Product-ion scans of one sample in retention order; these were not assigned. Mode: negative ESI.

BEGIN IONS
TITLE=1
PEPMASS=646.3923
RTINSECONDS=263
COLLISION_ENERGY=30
59.0142 4
60.9933 14
176.0907 27
177.0949 12
178.0708 100
END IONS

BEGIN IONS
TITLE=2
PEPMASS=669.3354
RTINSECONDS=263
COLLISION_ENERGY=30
201.0237 100
END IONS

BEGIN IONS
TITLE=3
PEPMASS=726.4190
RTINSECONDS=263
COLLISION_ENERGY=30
141.0159 100
258.0992 25
374.9864 32
END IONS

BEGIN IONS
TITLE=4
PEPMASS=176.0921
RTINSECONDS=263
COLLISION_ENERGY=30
59.0155 100
END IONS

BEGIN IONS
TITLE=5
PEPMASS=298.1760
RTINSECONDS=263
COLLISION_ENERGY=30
59.0147 100
130.0902 14
END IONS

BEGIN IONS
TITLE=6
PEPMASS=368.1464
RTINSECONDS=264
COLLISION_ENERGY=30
140.0091 6
161.0715 24
171.1013 100
END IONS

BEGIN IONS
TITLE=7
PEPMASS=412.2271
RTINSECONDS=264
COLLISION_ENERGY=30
59.0177 100
60.9940 57
END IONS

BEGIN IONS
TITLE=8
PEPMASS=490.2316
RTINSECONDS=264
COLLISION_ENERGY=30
128.0384 4
148.0452 15
223.1104 23
261.1318 9
400.9397 6
402.2101 8
446.2089 100
472.2263 4
490.2317 60
END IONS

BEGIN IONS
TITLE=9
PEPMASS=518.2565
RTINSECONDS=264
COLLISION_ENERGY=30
171.0791 6
186.1246 10
201.0859 14
316.1681 8
431.2430 6
456.2518 7
474.2533 5
488.2534 98
518.2635 100
END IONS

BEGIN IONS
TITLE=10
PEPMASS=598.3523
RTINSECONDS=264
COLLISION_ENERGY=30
130.0877 2
247.1615 1
258.1490 1
259.1516 1
299.2126 2
315.1606 1
596.4914 1
598.3534 100
END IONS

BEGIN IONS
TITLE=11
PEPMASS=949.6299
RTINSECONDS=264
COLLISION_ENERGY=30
130.0905 23
247.1596 21
247.1681 100
364.2407 38
END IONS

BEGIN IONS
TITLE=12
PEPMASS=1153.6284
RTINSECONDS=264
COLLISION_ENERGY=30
217.0138 25
451.1733 14
568.2457 54
685.3317 100
802.4092 38
919.4905 27
END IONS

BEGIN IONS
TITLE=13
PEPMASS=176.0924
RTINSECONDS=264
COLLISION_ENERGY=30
59.0148 100
END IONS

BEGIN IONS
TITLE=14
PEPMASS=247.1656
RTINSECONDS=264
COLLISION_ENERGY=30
130.0879 100
END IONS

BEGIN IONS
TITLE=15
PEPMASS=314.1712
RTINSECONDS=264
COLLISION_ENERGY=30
130.0866 100
183.1489 75
227.1384 52
240.1808 21
END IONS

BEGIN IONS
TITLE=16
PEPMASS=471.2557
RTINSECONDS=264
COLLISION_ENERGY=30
176.9737 22
225.1299 10
236.9912 21
243.1377 42
437.1802 35
454.2326 100
END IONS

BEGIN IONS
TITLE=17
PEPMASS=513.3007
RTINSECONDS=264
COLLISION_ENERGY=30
88.0432 1
130.0874 2
239.1564 1
257.1615 6
371.2252 1
469.3261 1
511.6661 2
513.3045 100
END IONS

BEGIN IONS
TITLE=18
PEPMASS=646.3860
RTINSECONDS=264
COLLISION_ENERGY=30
60.9931 20
176.0900 23
178.0713 100
602.2924 31
END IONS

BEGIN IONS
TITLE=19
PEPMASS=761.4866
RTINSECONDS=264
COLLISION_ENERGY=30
176.0919 100
293.1695 8
END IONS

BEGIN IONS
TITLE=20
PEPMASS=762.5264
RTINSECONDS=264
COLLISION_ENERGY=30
176.0927 100
177.0940 14
293.1694 12
END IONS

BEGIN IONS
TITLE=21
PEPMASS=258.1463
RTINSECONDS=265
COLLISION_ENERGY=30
59.0158 100
88.0412 15
END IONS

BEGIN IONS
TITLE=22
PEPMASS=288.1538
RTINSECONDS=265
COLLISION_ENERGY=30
130.0866 100
142.9613 7
157.1360 4
171.1007 7
214.1611 9
226.0390 5
END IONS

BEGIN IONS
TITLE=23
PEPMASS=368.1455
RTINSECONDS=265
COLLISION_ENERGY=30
66.0003 5
153.0907 21
171.1011 100
194.0546 12
END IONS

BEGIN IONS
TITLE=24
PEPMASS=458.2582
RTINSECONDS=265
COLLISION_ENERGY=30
127.0526 14
200.1415 27
217.0004 11
371.2421 20
396.2671 30
414.2402 39
428.2086 26
428.2517 100
END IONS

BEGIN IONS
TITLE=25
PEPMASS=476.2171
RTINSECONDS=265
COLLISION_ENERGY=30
96.0070 4
154.0146 4
188.0650 7
215.0667 11
260.1454 100
357.1486 20
357.1740 17
375.1633 9
415.1708 7
432.1958 28
446.2003 11
END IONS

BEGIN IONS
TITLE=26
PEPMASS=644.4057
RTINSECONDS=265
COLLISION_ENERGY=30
59.0134 7
176.0919 100
END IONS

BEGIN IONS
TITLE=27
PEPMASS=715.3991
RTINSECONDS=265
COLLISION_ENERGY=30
130.0870 1
247.1684 1
598.3618 4
623.3959 3
655.3884 3
685.3829 9
697.3657 1
715.4015 100
END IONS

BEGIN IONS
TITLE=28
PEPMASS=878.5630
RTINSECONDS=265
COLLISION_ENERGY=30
176.0921 100
293.1717 57
410.2445 5
527.3275 16
END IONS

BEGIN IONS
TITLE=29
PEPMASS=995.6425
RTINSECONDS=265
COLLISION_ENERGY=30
176.0894 34
176.1012 8
293.1700 100
410.2485 13
527.3214 78
END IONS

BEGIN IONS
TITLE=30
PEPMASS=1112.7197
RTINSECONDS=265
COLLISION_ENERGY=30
176.0957 10
293.1694 41
293.1898 9
410.2483 24
527.3340 40
527.3591 4
644.4088 100
761.4959 30
END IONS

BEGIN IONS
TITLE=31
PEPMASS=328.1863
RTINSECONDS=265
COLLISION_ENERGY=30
74.0237 31
127.0842 94
127.0903 40
130.0878 14
183.1485 48
226.0404 36
227.1452 36
240.1703 74
284.1521 90
284.1696 100
END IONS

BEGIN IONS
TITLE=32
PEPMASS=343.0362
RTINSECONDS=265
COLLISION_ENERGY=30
59.0149 29
130.0860 20
157.0363 21
201.0236 100
END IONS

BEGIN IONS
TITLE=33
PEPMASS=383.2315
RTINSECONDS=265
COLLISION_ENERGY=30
114.0547 85
115.0897 43
266.1533 97
282.2220 100
END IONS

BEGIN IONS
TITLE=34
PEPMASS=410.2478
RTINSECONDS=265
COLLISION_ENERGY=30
59.0144 100
176.0985 31
236.1041 45
END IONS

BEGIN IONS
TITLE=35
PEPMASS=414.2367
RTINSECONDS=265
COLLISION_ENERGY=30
129.1053 5
130.0868 26
165.1095 14
186.1250 20
201.0325 7
272.1030 21
283.1469 3
299.2107 8
414.2386 100
END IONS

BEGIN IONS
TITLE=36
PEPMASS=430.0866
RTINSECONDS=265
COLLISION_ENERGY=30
130.0886 25
172.1127 22
217.0023 24
272.0984 100
288.0741 51
343.2023 15
400.2232 66
412.2223 22
END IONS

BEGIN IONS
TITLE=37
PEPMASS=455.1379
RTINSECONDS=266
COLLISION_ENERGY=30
129.0244 100
END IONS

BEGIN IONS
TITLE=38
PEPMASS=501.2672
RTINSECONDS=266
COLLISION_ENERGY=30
172.1090 42
201.0196 64
217.0020 100
359.0188 49
471.2341 84
471.2600 84
471.2813 42
483.2558 71
END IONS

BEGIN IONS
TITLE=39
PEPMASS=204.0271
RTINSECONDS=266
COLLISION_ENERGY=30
59.0152 100
60.0191 22
87.0103 72
END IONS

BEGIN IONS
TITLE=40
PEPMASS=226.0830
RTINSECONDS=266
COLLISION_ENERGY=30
130.0875 100
145.0636 7
END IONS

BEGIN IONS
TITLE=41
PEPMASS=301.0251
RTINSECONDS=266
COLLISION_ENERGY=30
59.0146 74
115.0251 47
159.0158 100
201.0250 44
END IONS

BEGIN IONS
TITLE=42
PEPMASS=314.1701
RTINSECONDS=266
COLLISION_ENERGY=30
127.0953 14
130.0854 63
154.1216 23
166.1225 16
183.1497 100
227.1395 88
284.1689 73
END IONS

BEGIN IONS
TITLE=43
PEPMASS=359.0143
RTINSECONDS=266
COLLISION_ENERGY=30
59.0143 34
156.9795 6
157.0401 5
173.0112 36
201.0291 33
217.0018 100
END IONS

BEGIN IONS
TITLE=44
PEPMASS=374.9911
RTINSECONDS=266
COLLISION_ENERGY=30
59.0142 22
173.0130 19
217.0037 100
END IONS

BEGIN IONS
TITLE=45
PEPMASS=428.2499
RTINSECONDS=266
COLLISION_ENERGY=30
116.0717 11
145.0637 2
151.0931 2
169.0938 2
169.1047 1
181.0562 1
181.0685 2
186.1242 15
187.1089 7
214.1532 13
257.1644 1
258.1461 3
267.1877 3
298.1422 2
313.2209 7
384.2624 3
428.2530 100
END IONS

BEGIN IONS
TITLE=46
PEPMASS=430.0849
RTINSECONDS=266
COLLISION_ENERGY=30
130.0856 7
172.1120 11
217.0048 37
272.0832 11
272.0959 22
288.0775 100
400.2262 46
412.2092 35
END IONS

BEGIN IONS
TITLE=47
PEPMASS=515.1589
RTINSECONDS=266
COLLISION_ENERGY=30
111.0097 7
129.0191 32
193.0617 6
243.1408 10
243.1616 13
261.0666 13
279.0630 16
279.0789 21
455.1409 100
471.2091 9
471.2261 18
471.2428 67
471.2647 45
497.2621 9
END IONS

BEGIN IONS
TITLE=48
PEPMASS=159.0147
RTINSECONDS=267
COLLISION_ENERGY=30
59.0150 100
99.9253 8
END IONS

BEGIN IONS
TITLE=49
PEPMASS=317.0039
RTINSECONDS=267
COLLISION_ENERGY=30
59.0154 61
115.0233 10
159.0170 100
173.0152 71
174.9909 6
217.0012 62
256.9710 45
END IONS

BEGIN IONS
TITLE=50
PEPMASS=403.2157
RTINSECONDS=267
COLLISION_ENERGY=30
299.2165 23
329.1677 6
343.2009 100
355.1967 19
359.1909 32
373.2175 13
END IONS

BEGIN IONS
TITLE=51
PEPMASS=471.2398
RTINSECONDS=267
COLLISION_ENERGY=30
154.0625 59
174.0983 16
176.9679 4
228.0967 4
236.9931 23
243.1474 28
253.1379 21
339.1824 30
471.2349 100
END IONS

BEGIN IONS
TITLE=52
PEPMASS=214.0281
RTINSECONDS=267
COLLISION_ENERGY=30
130.0846 100
130.0918 67
END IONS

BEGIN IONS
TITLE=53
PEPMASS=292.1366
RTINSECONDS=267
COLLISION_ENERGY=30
59.0178 87
130.0866 43
131.0041 87
150.0076 93
174.9864 100
186.0431 52
END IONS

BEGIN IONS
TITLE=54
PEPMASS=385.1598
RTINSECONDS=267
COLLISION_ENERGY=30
59.0152 32
119.0397 7
147.0430 5
164.0702 100
201.0265 6
END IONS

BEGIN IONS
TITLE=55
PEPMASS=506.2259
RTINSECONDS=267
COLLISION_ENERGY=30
130.0838 15
432.1794 41
444.1972 69
462.1827 28
462.1996 35
462.2301 14
476.2295 100
506.2272 29
END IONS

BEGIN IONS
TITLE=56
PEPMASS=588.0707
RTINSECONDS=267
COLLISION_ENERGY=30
236.9955 100
288.0750 33
374.9983 50
430.0813 20
446.0684 27
446.0950 55
END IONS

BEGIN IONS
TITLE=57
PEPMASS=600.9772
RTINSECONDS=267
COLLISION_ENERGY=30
357.9820 10
366.9991 30
557.0001 100
END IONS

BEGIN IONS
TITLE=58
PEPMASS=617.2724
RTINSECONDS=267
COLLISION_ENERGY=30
572.9741 11
617.2750 100
END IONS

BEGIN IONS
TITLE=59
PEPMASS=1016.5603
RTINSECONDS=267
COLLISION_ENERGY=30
1016.5639 100
END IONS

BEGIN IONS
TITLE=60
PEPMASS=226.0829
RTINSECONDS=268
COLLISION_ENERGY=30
42.0027 14
70.0314 11
130.0870 100
145.0603 32
END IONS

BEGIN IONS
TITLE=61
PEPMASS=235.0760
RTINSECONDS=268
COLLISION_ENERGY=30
65.9992 63
164.0554 100
END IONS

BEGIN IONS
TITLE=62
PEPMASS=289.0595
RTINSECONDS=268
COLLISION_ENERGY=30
59.0133 10
71.0139 6
130.0911 56
131.0907 100
END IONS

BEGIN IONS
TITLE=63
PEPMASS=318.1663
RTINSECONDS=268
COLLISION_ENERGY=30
59.0144 100
157.0356 22
160.0169 20
200.1338 20
201.0213 47
216.9966 7
218.0093 6
288.1632 8
END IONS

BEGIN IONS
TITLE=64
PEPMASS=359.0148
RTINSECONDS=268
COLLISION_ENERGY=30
59.0145 27
156.9827 5
173.0130 21
201.0250 21
217.0031 100
END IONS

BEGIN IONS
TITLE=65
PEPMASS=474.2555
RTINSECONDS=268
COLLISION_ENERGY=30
217.0039 12
274.9414 9
430.2272 76
430.2481 11
474.2585 100
END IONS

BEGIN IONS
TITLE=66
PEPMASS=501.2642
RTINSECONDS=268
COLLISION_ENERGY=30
201.0181 5
201.0302 20
217.0032 71
315.1606 16
359.0151 22
359.1481 15
359.1991 3
381.1088 10
457.2189 8
471.2604 78
501.2647 100
END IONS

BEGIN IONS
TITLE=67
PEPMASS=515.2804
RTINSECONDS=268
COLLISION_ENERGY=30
89.0275 8
129.0173 42
131.0394 11
171.0282 7
258.1467 3
279.0684 28
441.2386 7
455.1450 55
471.2392 65
471.2610 49
485.2670 22
485.2808 38
497.2531 7
497.2821 15
515.2875 100
END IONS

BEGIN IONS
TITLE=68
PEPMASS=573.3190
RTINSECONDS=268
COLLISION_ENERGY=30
499.2719 9
511.2789 47
529.2444 19
529.2842 62
529.3110 100
543.3107 58
END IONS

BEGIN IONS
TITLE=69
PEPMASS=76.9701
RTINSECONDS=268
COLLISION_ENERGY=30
59.9690 100
76.9723 35
END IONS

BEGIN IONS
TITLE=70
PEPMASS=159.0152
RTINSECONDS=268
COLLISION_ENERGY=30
59.0136 100
59.0360 4
99.9253 9
116.9282 11
END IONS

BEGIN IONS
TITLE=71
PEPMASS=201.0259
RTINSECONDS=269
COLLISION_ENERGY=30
59.0144 100
END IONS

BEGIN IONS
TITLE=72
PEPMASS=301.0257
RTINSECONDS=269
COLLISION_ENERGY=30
59.0152 29
98.9953 7
115.0233 5
140.9981 4
157.0296 4
159.0145 100
174.9955 9
201.0229 17
END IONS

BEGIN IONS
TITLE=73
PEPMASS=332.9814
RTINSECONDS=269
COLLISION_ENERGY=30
59.0153 23
131.0047 19
156.9773 31
173.0182 26
174.9911 100
199.0000 14
217.0030 68
254.9423 66
270.9742 11
272.9537 30
272.9700 22
296.9597 40
314.9597 6
314.9796 18
END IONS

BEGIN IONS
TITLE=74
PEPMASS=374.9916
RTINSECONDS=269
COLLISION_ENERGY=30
59.0142 14
173.0130 21
217.0040 100
END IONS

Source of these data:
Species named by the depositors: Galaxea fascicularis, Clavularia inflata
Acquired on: ABI Sciex 6600 TripleTOF
Material: whole coral holobiont
Method: HILIC, negative mode
Treatment: control (27 °C)
Time: 72 h
Sample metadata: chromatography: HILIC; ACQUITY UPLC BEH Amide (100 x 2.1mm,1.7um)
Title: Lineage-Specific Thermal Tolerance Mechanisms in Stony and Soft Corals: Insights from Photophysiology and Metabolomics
